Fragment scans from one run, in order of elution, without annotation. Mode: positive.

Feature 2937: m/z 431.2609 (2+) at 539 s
Peak: 53.3195, Intensity: 73
Peak: 74.9993, Intensity: 128
Peak: 89.0522, Intensity: 83
Peak: 91.5570, Intensity: 75
Peak: 91.9975, Intensity: 99
Peak: 94.5307, Intensity: 81
Peak: 98.9840, Intensity: 1000
Peak: 102.0578, Intensity: 74
Peak: 153.4451, Intensity: 81
Peak: 157.9123, Intensity: 87
Peak: 208.9529, Intensity: 102
Peak: 240.2242, Intensity: 87
Peak: 312.2955, Intensity: 111

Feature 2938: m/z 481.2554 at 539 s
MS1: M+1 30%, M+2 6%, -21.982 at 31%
Peak: 71.0850, Intensity: 99
Peak: 98.9013, Intensity: 106
Peak: 198.2030, Intensity: 108
Peak: 199.7610, Intensity: 144
Peak: 481.2558, Intensity: 1000

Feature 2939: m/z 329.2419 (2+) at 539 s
Peak: 86.7302, Intensity: 57
Peak: 91.6545, Intensity: 65
Peak: 98.9839, Intensity: 1000
Peak: 103.2565, Intensity: 62
Peak: 123.4992, Intensity: 67
Peak: 164.9205, Intensity: 165
Peak: 174.9911, Intensity: 99
Peak: 183.0622, Intensity: 127
Peak: 197.0782, Intensity: 127
Peak: 201.0919, Intensity: 65
Peak: 255.1188, Intensity: 110
Peak: 289.5294, Intensity: 73
Peak: 329.2404, Intensity: 381

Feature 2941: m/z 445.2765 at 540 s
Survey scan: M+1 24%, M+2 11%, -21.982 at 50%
Peak: 56.5296, Intensity: 199
Peak: 57.7838, Intensity: 192
Peak: 60.0557, Intensity: 1000
Peak: 65.5678, Intensity: 192
Peak: 104.9918, Intensity: 245
Peak: 129.2645, Intensity: 250
Peak: 412.0214, Intensity: 313

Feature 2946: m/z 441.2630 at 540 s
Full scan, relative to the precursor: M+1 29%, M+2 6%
Peak: 137.0078, Intensity: 48
Peak: 153.0031, Intensity: 209
Peak: 155.0185, Intensity: 173
Peak: 171.0136, Intensity: 1000
Peak: 263.1281, Intensity: 67
Peak: 279.1227, Intensity: 45
Peak: 297.1325, Intensity: 46
Peak: 299.1488, Intensity: 171

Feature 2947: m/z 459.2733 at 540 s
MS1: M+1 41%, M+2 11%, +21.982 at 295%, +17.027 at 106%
Peak: 82.0029, Intensity: 136
Peak: 129.8267, Intensity: 168
Peak: 137.0579, Intensity: 157
Peak: 153.0033, Intensity: 247
Peak: 164.9208, Intensity: 206
Peak: 171.0010, Intensity: 194
Peak: 171.0136, Intensity: 1000
Peak: 215.9160, Intensity: 161
Peak: 299.1476, Intensity: 394
Peak: 356.2634, Intensity: 168

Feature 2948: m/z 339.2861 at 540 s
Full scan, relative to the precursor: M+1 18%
Peak: 53.9018, Intensity: 229
Peak: 57.0700, Intensity: 317
Peak: 77.9900, Intensity: 241
Peak: 83.0854, Intensity: 282
Peak: 95.0855, Intensity: 444
Peak: 162.1048, Intensity: 250
Peak: 221.8487, Intensity: 307
Peak: 339.2857, Intensity: 1000

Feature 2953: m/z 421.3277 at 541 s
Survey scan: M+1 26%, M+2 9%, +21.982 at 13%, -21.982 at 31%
Peak: 89.0595, Intensity: 123
Peak: 113.0108, Intensity: 121
Peak: 125.1696, Intensity: 125
Peak: 421.3257, Intensity: 1000

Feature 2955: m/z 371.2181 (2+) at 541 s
Peak: 75.0694, Intensity: 172
Peak: 77.1504, Intensity: 160
Peak: 87.7105, Intensity: 172
Peak: 91.0574, Intensity: 332
Peak: 101.0593, Intensity: 251
Peak: 102.1070, Intensity: 179
Peak: 111.0440, Intensity: 305
Peak: 111.3979, Intensity: 153
Peak: 129.0541, Intensity: 505
Peak: 268.2625, Intensity: 399
Peak: 325.3280, Intensity: 280
Peak: 326.3318, Intensity: 750
Peak: 371.2129, Intensity: 1000
Peak: 389.8354, Intensity: 194

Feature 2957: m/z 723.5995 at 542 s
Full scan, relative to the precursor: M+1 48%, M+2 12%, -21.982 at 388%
Peak: 265.8530, Intensity: 9
Peak: 343.3095, Intensity: 9
Peak: 723.5992, Intensity: 1000

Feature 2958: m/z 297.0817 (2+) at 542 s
Peak: 281.0501, Intensity: 100
Peak: 283.0298, Intensity: 193
Peak: 299.0609, Intensity: 1000

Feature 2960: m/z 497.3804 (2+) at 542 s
Peak: 53.8676, Intensity: 216
Peak: 56.1619, Intensity: 238
Peak: 59.2037, Intensity: 198
Peak: 78.1614, Intensity: 200
Peak: 162.1151, Intensity: 256
Peak: 164.3397, Intensity: 246
Peak: 234.8434, Intensity: 289
Peak: 271.3034, Intensity: 296
Peak: 333.0219, Intensity: 302
Peak: 432.4297, Intensity: 269
Peak: 497.3789, Intensity: 1000

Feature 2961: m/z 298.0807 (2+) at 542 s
Peak: 282.0504, Intensity: 97
Peak: 284.0304, Intensity: 187
Peak: 300.0616, Intensity: 1000

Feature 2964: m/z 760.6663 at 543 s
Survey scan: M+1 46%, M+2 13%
Peak: 59.0605, Intensity: 64
Peak: 60.0557, Intensity: 1000

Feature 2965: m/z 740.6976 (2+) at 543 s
Peak: 51.9013, Intensity: 66
Peak: 60.0557, Intensity: 1000
Peak: 60.8458, Intensity: 70
Peak: 70.1489, Intensity: 74
Peak: 90.4156, Intensity: 68
Peak: 104.3344, Intensity: 78
Peak: 139.3543, Intensity: 89
Peak: 173.8588, Intensity: 81
Peak: 318.1543, Intensity: 102
Peak: 506.7133, Intensity: 88
Peak: 628.6723, Intensity: 95

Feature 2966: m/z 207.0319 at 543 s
Peak: 60.0557, Intensity: 1000
Peak: 62.9888, Intensity: 505
Peak: 133.1015, Intensity: 436
Peak: 160.8054, Intensity: 469
Peak: 207.0312, Intensity: 994

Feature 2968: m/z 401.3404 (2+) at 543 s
Peak: 81.0694, Intensity: 151
Peak: 95.0855, Intensity: 343
Peak: 97.0645, Intensity: 568
Peak: 102.2905, Intensity: 161
Peak: 116.4148, Intensity: 139
Peak: 124.4146, Intensity: 140
Peak: 160.3862, Intensity: 138
Peak: 177.1269, Intensity: 671
Peak: 180.7782, Intensity: 140
Peak: 207.6825, Intensity: 139
Peak: 280.9380, Intensity: 184
Peak: 383.3299, Intensity: 1000
Peak: 401.3399, Intensity: 530
Peak: 404.3422, Intensity: 154

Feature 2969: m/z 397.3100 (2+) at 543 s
Peak: 56.1438, Intensity: 308
Peak: 67.8209, Intensity: 261
Peak: 113.5873, Intensity: 254
Peak: 122.7917, Intensity: 322
Peak: 130.4941, Intensity: 264
Peak: 148.1730, Intensity: 263
Peak: 257.0732, Intensity: 293
Peak: 347.5713, Intensity: 349
Peak: 357.6845, Intensity: 321
Peak: 397.3110, Intensity: 1000

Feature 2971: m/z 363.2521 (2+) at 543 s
Peak: 57.0700, Intensity: 924
Peak: 149.0230, Intensity: 1000

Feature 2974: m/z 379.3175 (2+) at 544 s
Peak: 53.5443, Intensity: 34
Peak: 57.0700, Intensity: 75
Peak: 68.3988, Intensity: 32
Peak: 71.0854, Intensity: 62
Peak: 105.0119, Intensity: 45
Peak: 121.3392, Intensity: 40
Peak: 127.9821, Intensity: 37
Peak: 128.9583, Intensity: 37
Peak: 149.0229, Intensity: 48
Peak: 155.9041, Intensity: 40
Peak: 177.8392, Intensity: 38
Peak: 251.0831, Intensity: 38
Peak: 262.2234, Intensity: 46
Peak: 379.3176, Intensity: 1000

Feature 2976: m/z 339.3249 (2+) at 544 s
Peak: 57.0700, Intensity: 1000
Peak: 69.0697, Intensity: 390
Peak: 71.0853, Intensity: 534
Peak: 81.0695, Intensity: 302
Peak: 83.0854, Intensity: 520
Peak: 85.1011, Intensity: 422
Peak: 95.0853, Intensity: 390
Peak: 97.1011, Intensity: 476
Peak: 121.1008, Intensity: 354
Peak: 135.1164, Intensity: 512
Peak: 149.1326, Intensity: 318
Peak: 163.1483, Intensity: 281
Peak: 247.2410, Intensity: 556
Peak: 265.2518, Intensity: 423

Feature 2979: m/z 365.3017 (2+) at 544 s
Peak: 185.0418, Intensity: 407
Peak: 203.0522, Intensity: 1000
Peak: 365.3022, Intensity: 49

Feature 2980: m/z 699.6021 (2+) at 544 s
Peak: 95.0855, Intensity: 60
Peak: 105.0696, Intensity: 1000
Peak: 117.0697, Intensity: 127
Peak: 122.0963, Intensity: 312
Peak: 131.0855, Intensity: 146
Peak: 136.9636, Intensity: 57
Peak: 159.1167, Intensity: 79
Peak: 288.2317, Intensity: 73
Peak: 355.2995, Intensity: 108
Peak: 384.3251, Intensity: 833
Peak: 400.3203, Intensity: 432
Peak: 401.3499, Intensity: 321
Peak: 417.3458, Intensity: 532
Peak: 681.5885, Intensity: 134

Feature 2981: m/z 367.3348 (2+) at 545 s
Peak: 69.0699, Intensity: 146
Peak: 81.0697, Intensity: 367
Peak: 83.0854, Intensity: 142
Peak: 95.0853, Intensity: 296
Peak: 97.1010, Intensity: 148
Peak: 105.0695, Intensity: 144
Peak: 109.1009, Intensity: 207
Peak: 131.0852, Intensity: 140
Peak: 133.1009, Intensity: 281
Peak: 145.1011, Intensity: 462
Peak: 147.1165, Intensity: 301
Peak: 159.1167, Intensity: 391
Peak: 173.1323, Intensity: 159
Peak: 367.3354, Intensity: 1000

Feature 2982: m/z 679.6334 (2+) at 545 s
Peak: 61.2061, Intensity: 64
Peak: 73.0285, Intensity: 64
Peak: 88.4948, Intensity: 67
Peak: 100.1119, Intensity: 1000
Peak: 117.1383, Intensity: 119
Peak: 123.2243, Intensity: 74
Peak: 364.3547, Intensity: 183
Peak: 380.3529, Intensity: 129
Peak: 381.3832, Intensity: 669
Peak: 397.3780, Intensity: 690
Peak: 451.3351, Intensity: 86
Peak: 661.6183, Intensity: 676
Peak: 691.6523, Intensity: 82

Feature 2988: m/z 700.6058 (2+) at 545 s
Peak: 105.0696, Intensity: 1000
Peak: 106.0729, Intensity: 163
Peak: 122.0962, Intensity: 271
Peak: 131.0851, Intensity: 151
Peak: 356.3962, Intensity: 113
Peak: 384.3250, Intensity: 446
Peak: 385.3270, Intensity: 645
Peak: 400.3195, Intensity: 224
Peak: 401.3249, Intensity: 296
Peak: 402.3542, Intensity: 281
Peak: 417.3470, Intensity: 211
Peak: 418.3489, Intensity: 408
Peak: 682.5923, Intensity: 280
Peak: 696.8463, Intensity: 109

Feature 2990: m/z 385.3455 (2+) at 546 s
Peak: 81.0696, Intensity: 200
Peak: 95.0851, Intensity: 269
Peak: 109.1010, Intensity: 221
Peak: 145.1011, Intensity: 282
Peak: 147.1166, Intensity: 212
Peak: 159.1168, Intensity: 728
Peak: 161.1320, Intensity: 419
Peak: 199.1481, Intensity: 254
Peak: 213.1637, Intensity: 202
Peak: 255.2097, Intensity: 216
Peak: 287.1244, Intensity: 268
Peak: 324.3245, Intensity: 802
Peak: 367.3350, Intensity: 1000
Peak: 385.3412, Intensity: 459

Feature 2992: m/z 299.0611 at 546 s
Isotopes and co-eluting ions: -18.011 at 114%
Peak: 62.9818, Intensity: 58
Peak: 73.0467, Intensity: 54
Peak: 91.0571, Intensity: 116
Peak: 109.1013, Intensity: 49
Peak: 227.0406, Intensity: 108
Peak: 268.9974, Intensity: 174
Peak: 283.0475, Intensity: 505
Peak: 284.0301, Intensity: 80
Peak: 285.0275, Intensity: 1000
Peak: 299.0617, Intensity: 333

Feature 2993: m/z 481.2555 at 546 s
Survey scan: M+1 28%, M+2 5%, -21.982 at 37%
Peak: 57.9156, Intensity: 136
Peak: 70.0044, Intensity: 123
Peak: 89.0590, Intensity: 171
Peak: 133.0852, Intensity: 141
Peak: 275.0742, Intensity: 188
Peak: 347.8452, Intensity: 182
Peak: 356.8489, Intensity: 181
Peak: 429.0282, Intensity: 160
Peak: 434.2076, Intensity: 156
Peak: 458.7481, Intensity: 143
Peak: 481.2565, Intensity: 1000

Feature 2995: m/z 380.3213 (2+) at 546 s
Peak: 51.4876, Intensity: 94
Peak: 53.9591, Intensity: 91
Peak: 56.1739, Intensity: 128
Peak: 63.6097, Intensity: 106
Peak: 65.0334, Intensity: 112
Peak: 66.6247, Intensity: 89
Peak: 73.0516, Intensity: 97
Peak: 91.2431, Intensity: 91
Peak: 141.7065, Intensity: 108
Peak: 348.5281, Intensity: 131
Peak: 380.3197, Intensity: 1000

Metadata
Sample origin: Homo sapiens
Acquired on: Thermo Q Exactive Orbitrap
This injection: time: 24 hours; genotype: wild type; material: lung cancer cells; method: reversed phase C18, positive mode; strain: A549; sample source: A549 cell line
Title: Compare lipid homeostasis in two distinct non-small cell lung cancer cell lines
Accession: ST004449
